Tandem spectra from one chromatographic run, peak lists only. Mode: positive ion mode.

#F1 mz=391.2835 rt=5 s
279.070 100
148.966 98
113.021 32
261.156 26
166.946 16
71.062 8

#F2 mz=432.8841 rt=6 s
320.865 100
322.867 82
318.908 14
210.884 10
208.899 8

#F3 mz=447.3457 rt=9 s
289.032 100
141.047 56
307.078 29
431.096 27
99.023 9
428.877 7
429.993 6
148.937 4
386.886 4

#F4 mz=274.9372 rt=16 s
257.010 100
257.936 45
177.120 30
231.069 29
239.070 27
215.139 22
229.002 20
201.115 18
94.970 14
191.157 13

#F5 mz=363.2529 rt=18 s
247.033 100
99.065 31
344.930 27
265.170 22
148.960 21
346.131 7

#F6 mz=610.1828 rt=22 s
355.070 100
285.009 31
221.084 29
299.061 17
149.045 16
281.051 15
239.095 11
400.984 11
415.038 9
418.994 6

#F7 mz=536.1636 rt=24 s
299.061 100
281.051 93
149.045 77
344.976 39
415.036 20
167.055 15
221.084 13
359.028 12
326.966 10
223.064 9

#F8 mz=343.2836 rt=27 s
231.145 100
243.096 25
118.969 22
325.086 14
240.216 7
326.051 7
199.252 5
113.112 4
283.007 4
269.111 3

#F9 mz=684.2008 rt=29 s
359.028 100
341.017 83
355.069 58
429.088 43
225.043 42
221.084 42
149.044 36
285.010 23
239.094 16
281.048 14

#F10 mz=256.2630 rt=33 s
215.810 100
238.227 92
239.183 57
213.888 26
220.195 16
215.040 15
200.164 12
210.027 12
196.965 9
221.069 9

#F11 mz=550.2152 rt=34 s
533.137 100
443.032 24
369.043 23
220.984 20
295.007 16
531.581 9
517.253 4

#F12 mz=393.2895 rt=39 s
281.153 100
148.954 64
280.114 60
150.042 59
375.091 42
150.959 40
113.133 32
261.957 27
375.896 26
263.109 24

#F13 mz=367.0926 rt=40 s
308.936 100
340.092 32
349.133 19
350.021 6
175.084 5
309.879 4
233.091 4
117.007 3

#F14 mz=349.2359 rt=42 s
233.102 100
247.081 89
331.113 56
149.051 26
265.146 24
340.925 22
251.185 20
85.092 19
289.104 17
313.205 15

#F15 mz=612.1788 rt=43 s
357.067 100
355.070 61
221.084 37
356.071 37
285.009 25
149.045 22
299.061 17
239.095 14
417.032 12
287.006 11

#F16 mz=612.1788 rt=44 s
357.047 100
354.999 58
356.044 36
594.563 10
579.076 8
595.258 7
593.470 5
283.173 5
373.056 5
281.060 5

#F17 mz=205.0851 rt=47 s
149.053 100
163.967 66
187.103 46
163.053 35
147.064 23
151.993 17
135.082 13
188.184 13
159.989 8
151.033 4

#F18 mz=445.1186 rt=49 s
429.072 100
426.937 14
427.944 9
400.871 5
341.012 5
435.735 5
403.918 5

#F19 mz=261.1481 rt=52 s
243.268 100
217.891 86
216.922 63
219.987 36
219.017 30
215.083 26
205.095 26
233.283 22
163.084 18
215.855 18

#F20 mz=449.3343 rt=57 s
431.975 100
431.116 83
109.133 34
408.805 33
142.107 26
389.026 26
404.944 25
432.992 21
308.118 20
309.154 19

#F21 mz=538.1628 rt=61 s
521.110 100
505.120 36
283.113 10
281.065 8
519.833 6
282.109 4
478.823 3

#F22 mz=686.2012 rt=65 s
431.053 100
430.062 45
429.105 41
668.832 18
357.072 16
355.029 14
343.024 14
667.857 7
356.061 6
341.891 4

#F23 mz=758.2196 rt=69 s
503.120 100
281.003 87
429.117 35
340.979 17
741.056 15
355.098 14
739.827 8
714.313 7
577.204 6
697.780 5

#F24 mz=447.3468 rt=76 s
289.078 100
141.076 70
307.135 30
431.139 23
85.121 15
429.057 10
148.981 7
429.952 7
386.854 4
406.781 3

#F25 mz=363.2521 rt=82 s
246.998 100
344.912 26
99.061 24
265.088 23
148.974 18
345.852 6

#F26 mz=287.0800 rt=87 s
177.021 100
269.182 12
270.177 6
242.843 5
225.021 3

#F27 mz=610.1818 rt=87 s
355.070 100
221.084 29
285.010 27
299.061 17
149.045 16
281.051 15
239.095 10
400.984 10
415.036 10
418.994 5

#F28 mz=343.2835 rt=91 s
231.125 100
118.951 37
243.160 20
240.195 18
324.987 16
326.173 9
101.061 7
269.123 7
212.800 7
301.923 5

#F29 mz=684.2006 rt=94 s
359.028 100
341.018 84
355.070 71
221.084 49
149.045 35
225.043 33
429.087 31
285.009 22
239.095 19
299.061 17

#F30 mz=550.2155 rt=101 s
221.084 100
225.042 43
149.044 42
239.094 41
295.103 20
299.062 19
281.050 18
369.124 10
355.070 8
167.056 7

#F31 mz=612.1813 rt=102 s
357.068 100
355.070 59
356.071 34
149.045 30
221.084 23
287.006 23
285.010 20
299.062 15
239.095 15
281.051 13

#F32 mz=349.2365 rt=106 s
233.006 100
246.994 75
331.121 44
99.124 36
332.000 32
149.049 28
85.111 20
265.105 15
289.004 12
308.774 12

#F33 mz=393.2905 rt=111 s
280.206 100
281.061 77
150.019 60
149.020 55
375.738 38
113.101 37
374.989 34
150.897 33
262.143 25
352.867 22

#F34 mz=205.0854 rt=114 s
163.920 100
149.041 47
187.091 22
147.098 14
169.172 10
187.900 7
87.077 6
107.078 6
190.848 5
162.132 4

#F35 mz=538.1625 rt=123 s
521.101 100
505.194 35
283.082 14
281.079 7
519.678 4
282.065 4

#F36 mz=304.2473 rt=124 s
286.901 100
287.707 29
113.030 24
260.818 22
259.960 18
267.917 14
246.245 8
215.065 5
244.123 4
101.114 4

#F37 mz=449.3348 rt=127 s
432.023 100
432.846 70
430.849 64
388.985 34
404.910 25
291.266 24
141.108 19
409.130 16
390.968 15
290.084 15

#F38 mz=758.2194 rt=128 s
503.066 100
280.985 79
429.104 73
354.978 27
340.936 23
740.179 21
741.216 16
415.070 14
697.690 8
221.089 7

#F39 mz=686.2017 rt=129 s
431.121 100
429.114 73
430.108 53
357.115 30
668.902 19
341.032 12
355.135 12
342.068 11
343.002 8
668.004 8

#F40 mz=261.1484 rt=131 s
243.169 100
216.967 88
217.985 40
244.058 30
155.027 14
137.050 11
233.188 9
200.997 6
215.134 6
215.953 4

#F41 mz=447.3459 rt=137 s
289.112 100
307.234 46
141.010 44
431.039 22
429.250 22
149.055 9
85.101 9
430.139 8
428.338 3

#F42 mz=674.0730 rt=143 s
277.012 100
323.019 96
369.005 28
222.936 22
279.028 17
162.993 13
219.978 13
249.017 12
295.022 12
305.973 12

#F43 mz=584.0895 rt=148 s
405.026 100
369.203 58
566.268 55
454.156 36
567.301 35
574.467 26
455.224 25
565.492 21
576.381 20
578.013 14

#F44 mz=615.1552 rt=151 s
597.069 100
486.108 53
608.841 48
589.685 46
485.459 45
606.292 44
598.294 43
370.843 29
261.238 28
494.263 26

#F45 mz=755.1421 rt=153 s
608.066 100
737.448 32
552.063 11
203.993 9
738.509 7

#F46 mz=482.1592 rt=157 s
147.981 100
335.068 17
465.247 13
323.142 12
129.979 12
464.205 11
160.004 10
353.136 6
426.175 5
366.798 5

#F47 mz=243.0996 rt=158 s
142.928 100
199.066 53
124.981 43
101.054 33
225.031 30
119.114 14
168.951 14
187.019 11
197.053 5
211.226 3

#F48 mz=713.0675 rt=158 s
695.419 100
694.652 70
696.364 24
704.542 19
497.223 18
708.130 17
551.074 15
598.331 12
677.027 12
668.788 11

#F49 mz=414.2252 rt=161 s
396.141 100
285.133 80
382.193 50
369.329 34
267.080 30
397.268 23
260.176 22
299.151 22
284.138 21
378.188 20

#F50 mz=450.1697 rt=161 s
395.096 100
116.071 100
331.130 77
433.152 40
387.194 36
117.074 35
339.029 32
377.091 28
338.026 22
394.089 20

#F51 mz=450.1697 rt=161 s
395.103 100
433.210 39
387.173 25
116.084 14
394.217 11
322.167 6
434.281 5
117.114 4
407.213 3
442.700 3

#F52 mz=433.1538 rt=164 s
377.079 100
433.154 89
320.982 40
279.082 25
244.981 12
222.997 10
215.089 8
226.963 7
322.895 4
335.238 3

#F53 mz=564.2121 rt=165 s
546.323 100
547.322 54
559.160 53
545.469 46
519.463 18
531.134 18
435.085 16
557.669 16
518.370 15
477.430 13

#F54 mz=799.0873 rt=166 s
674.108 100
793.299 94
780.627 85
781.665 62
792.097 48
783.964 41
767.126 40
782.698 40
784.756 28
730.572 24

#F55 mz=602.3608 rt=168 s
319.318 100
540.180 72
584.210 64
585.351 57
558.118 50
456.292 50
545.502 47
317.328 46
546.174 41
559.334 41

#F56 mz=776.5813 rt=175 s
759.455 100
591.632 91
758.347 63
645.332 24
453.467 21
763.449 18
764.351 18
731.553 16
772.184 16
753.127 15

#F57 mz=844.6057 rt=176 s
659.701 100
826.507 21
575.410 20
827.545 18
737.317 11
502.518 11
562.551 10
564.299 9
746.677 9
770.734 9

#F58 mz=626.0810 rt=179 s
501.038 100
607.472 5
608.376 4
376.095 3

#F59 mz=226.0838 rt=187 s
160.204 100
194.060 94
167.080 80
134.925 74
207.983 60
166.186 40
175.980 25

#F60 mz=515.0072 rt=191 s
186.995 100
268.998 49
104.992 33

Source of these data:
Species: Homo sapiens
Instrument: LTQ Orbitrap Velos
Material: cultured lung cells, lipid extract
Time: 36 h
Treatment: mock infection
Method: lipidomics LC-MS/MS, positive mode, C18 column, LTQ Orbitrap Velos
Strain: Calu-3
Extract: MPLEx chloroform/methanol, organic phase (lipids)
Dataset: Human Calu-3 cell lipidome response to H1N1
